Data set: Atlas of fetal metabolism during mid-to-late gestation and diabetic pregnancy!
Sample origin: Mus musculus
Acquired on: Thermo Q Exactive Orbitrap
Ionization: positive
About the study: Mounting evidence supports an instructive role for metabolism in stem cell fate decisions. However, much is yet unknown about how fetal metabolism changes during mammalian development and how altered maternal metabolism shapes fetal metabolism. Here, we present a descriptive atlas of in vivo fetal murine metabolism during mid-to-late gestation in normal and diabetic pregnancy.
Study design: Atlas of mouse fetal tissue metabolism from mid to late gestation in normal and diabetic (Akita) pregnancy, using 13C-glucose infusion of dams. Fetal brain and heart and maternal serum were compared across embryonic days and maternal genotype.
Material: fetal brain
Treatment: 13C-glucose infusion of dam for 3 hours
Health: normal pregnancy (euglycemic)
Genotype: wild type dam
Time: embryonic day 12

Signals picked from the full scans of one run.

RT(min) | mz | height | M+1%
15.98 | 215.156 | 4.7e3 | -
15.98 | 128.081 | 4.6e3 | -
15.98 | 83.061 | 4.5e3 | -
15.98 | 198.016 | 4.4e3 | -
15.98 | 116.107 | 4.4e3 | -
16.04 | 122.006 | 5.1e4 | -
16.04 | 163.032 | 2.4e4 | -
16.04 | 212.053 | 1.4e4 | -
16.04 | 202.068 | 1.2e4 | -
16.04 | 280.982 | 9.4e3 | -
16.04 | 118.090 | 5.0e3 | -
16.04 | 332.052 | 4.7e3 | -
16.04 | 161.049 | 4.6e3 | -
16.04 | 198.096 | 4.4e3 | -
16.10 | 212.130 | 4.4e4 | -
16.10 | 136.946 | 7.1e3 | -
16.16 | 274.992 | 2.9e4 | -
16.16 | 294.024 | 6.1e3 | -
16.16 | 331.942 | 6.0e3 | -
16.16 | 352.970 | 5.7e3 | -
16.27 | 325.959 | 8.2e3 | -
16.27 | 454.867 | 6.8e3 | -
16.33 | 212.012 | 1.6e4 | -
16.33 | 239.963 | 1.1e4 | -
16.33 | 220.132 | 4.6e3 | -
16.39 | 212.080 | 2.1e4 | -
16.39 | 251.053 | 5.7e3 | -
16.39 | 84.045 | 4.2e3 | -
16.45 | 212.176 | 1.9e4 | -
16.45 | 240.047 | 7.4e3 | -
16.45 | 195.973 | 7.1e3 | -
16.45 | 219.988 | 6.3e3 | -
16.45 | 183.137 | 5.5e3 | -
16.45 | 206.138 | 5.1e3 | -
16.45 | 445.053 | 4.9e3 | -
16.45 | 219.970 | 4.6e3 | -
16.50 | 351.935 | 2.9e4 | -
16.50 | 174.000 | 2.0e4 | -
16.50 | 162.070 | 9.8e3 | -
16.50 | 257.966 | 7.8e3 | -
16.50 | 311.943 | 7.5e3 | -
16.50 | 437.897 | 6.5e3 | -
16.50 | 267.975 | 6.1e3 | -
16.50 | 155.989 | 6.1e3 | -
16.50 | 282.971 | 5.5e3 | -
16.50 | 288.252 | 4.9e3 | -
16.50 | 304.935 | 4.7e3 | -
16.50 | 292.906 | 4.6e3 | -
16.50 | 179.010 | 4.3e3 | -
16.56 | 197.008 | 1.4e4 | -
16.56 | 300.193 | 5.4e3 | -
16.56 | 223.979 | 5.2e3 | -
16.56 | 81.017 | 5.1e3 | -
16.56 | 139.075 | 4.7e3 | -
16.62 | 141.050 | 6.0e4 | 12
16.62 | 250.993 | 2.8e4 | -
16.62 | 275.977 | 7.0e3 | -
16.62 | 260.996 | 6.9e3 | -
16.62 | 236.111 | 5.5e3 | -
16.62 | 135.080 | 5.0e3 | -
16.68 | 173.016 | 1.7e4 | -
16.68 | 245.019 | 8.4e3 | -
16.68 | 258.118 | 6.8e3 | -
16.68 | 129.065 | 5.5e3 | -
16.68 | 299.955 | 5.4e3 | -
16.68 | 171.088 | 5.1e3 | -
16.68 | 396.910 | 4.9e3 | -
16.68 | 287.220 | 4.8e3 | -
16.68 | 116.107 | 4.4e3 | -
16.68 | 103.087 | 4.2e3 | -
16.73 | 251.977 | 2.2e4 | -
16.73 | 247.982 | 1.3e4 | -
16.73 | 373.943 | 1.0e4 | -
16.73 | 216.047 | 9.6e3 | -
16.73 | 437.923 | 7.9e3 | -
16.73 | 199.979 | 6.8e3 | -
16.73 | 281.969 | 5.6e3 | -
16.73 | 118.090 | 5.2e3 | -
16.73 | 112.050 | 4.1e3 | -
16.79 | 156.002 | 8.1e3 | -
16.79 | 356.004 | 6.7e3 | -
16.79 | 190.143 | 6.6e3 | -
16.79 | 140.021 | 6.1e3 | -
16.79 | 400.881 | 4.7e3 | -
16.79 | 271.089 | 4.5e3 | -
16.85 | 212.129 | 6.0e4 | -
16.85 | 375.935 | 1.7e4 | -
16.85 | 277.956 | 1.1e4 | -
16.85 | 256.982 | 8.2e3 | -
16.85 | 118.100 | 7.2e3 | -
16.85 | 321.911 | 5.7e3 | -
16.85 | 212.341 | 5.6e3 | -
16.85 | 253.146 | 5.4e3 | -
16.85 | 161.049 | 4.8e3 | -
16.91 | 143.039 | 1.4e5 | -
16.91 | 197.016 | 7.4e4 | -
16.91 | 378.898 | 1.6e4 | -
16.91 | 120.023 | 1.5e4 | -
16.91 | 290.033 | 1.3e4 | -
16.91 | 212.067 | 1.3e4 | -
